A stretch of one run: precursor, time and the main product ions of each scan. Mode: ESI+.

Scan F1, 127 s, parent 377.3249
Peak m/z     Intensity
57.074       25
89.061       121
98.976       78
113.029      26
133.087      178
147.022      368
151.092      30
175.012      97
177.111      113
195.122      926
217.053      194
217.190      48
241.064      63
256.961      758
261.038      181
279.114      54
295.194      77
304.958      57
317.004      72
321.026      343
321.050      94
377.321      999

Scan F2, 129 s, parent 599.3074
Peak m/z     Intensity
69.047       88
111.093      16
119.085      125
133.067      34
163.114      19
219.177      22
243.100      18
263.130      56
279.119      21
307.116      57
397.202      58
397.223      14
411.186      60
470.215      20
526.286      18
531.276      675
581.522      21
582.227      17
582.255      58
599.311      999

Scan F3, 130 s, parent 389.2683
Peak m/z     Intensity
57.074       32
59.067       65
69.073       93
111.094      45
119.031      46
121.024      47
129.057      121
130.059      49
149.025      999
167.033      193
177.105      57
262.947      69
274.169      35
279.151      83
279.168      71
321.197      51
345.004      26
348.260      80
372.277      123
372.318      315
372.339      247

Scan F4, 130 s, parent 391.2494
Peak m/z     Intensity
59.063       65
71.086       29
113.132      35
130.978      32
148.988      116
149.022      999
166.999      126
167.034      174
279.128      70
279.162      98
331.215      26

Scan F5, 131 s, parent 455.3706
Peak m/z     Intensity
183.174      33
240.231      999
295.193      36
413.263      29
414.282      50
420.337      65
431.282      146
431.307      51
446.848      22
455.365      875

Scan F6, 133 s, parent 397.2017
Peak m/z     Intensity
119.085      302
133.062      45
135.082      64
157.100      41
196.123      29
198.128      29
204.181      38
263.123      103
270.231      84
287.234      35
288.239      124
295.193      190
296.197      452
310.205      47
352.309      61
356.260      33
362.293      39
379.280      46
379.309      34
380.281      151
380.329      53
397.199      999

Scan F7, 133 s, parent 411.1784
Peak m/z     Intensity
59.061       17
59.066       42
132.140      25
133.063      318
243.093      34
295.194      50
295.212      25
296.174      50
310.164      362
310.181      189
323.312      53
327.069      64
327.080      116
351.178      27
351.195      27
351.218      199
367.217      42
369.102      42
369.120      154
370.201      70
394.326      29
411.179      999

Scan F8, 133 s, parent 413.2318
Peak m/z     Intensity
59.062       22
188.976      12
209.082      17
213.054      18
225.131      14
242.093      71
279.121      20
293.171      36
295.190      188
301.108      96
301.150      18
324.321      65
353.144      17
353.159      40
353.245      68
353.330      17
354.201      17
354.227      17
377.208      18
396.278      18
396.330      24
413.231      999

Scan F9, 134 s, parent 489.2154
Peak m/z     Intensity
57.071       24
59.064       28
147.019      122
232.940      24
241.056      25
320.010      28
321.029      430
347.087      39
369.156      41
369.204      20
377.091      853
429.021      44
429.134      33
429.161      131
429.178      27
429.266      159
429.286      44
433.155      562
457.324      34
472.321      34
489.212      999

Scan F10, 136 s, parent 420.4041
Peak m/z     Intensity
88.113       527
171.137      999
215.176      78
237.169      125
284.971      86
297.012      111
311.242      131
312.997      171
325.037      259
335.192      77
335.237      77
337.078      75
338.197      93
360.224      77
367.327      143
379.201      79
385.303      73
385.347      745
403.231      195
403.277      107
403.308      245
420.401      745

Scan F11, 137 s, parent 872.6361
Peak m/z     Intensity
342.372      999
872.624      213

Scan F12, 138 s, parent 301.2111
Peak m/z     Intensity
255.288      84
271.283      243
283.280      269
301.211      999

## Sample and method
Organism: Homo sapiens
Time: 24 h
Treatment: oleic acid 200 uM
Method: positive mode QTOF lipidomics
Material: cultured hepatoma cells
Strain: HuH-7 Lok
Medium: delipidated serum DMEM
Genotype: PPP1R3B knockdown (shRNA 2640)
Project: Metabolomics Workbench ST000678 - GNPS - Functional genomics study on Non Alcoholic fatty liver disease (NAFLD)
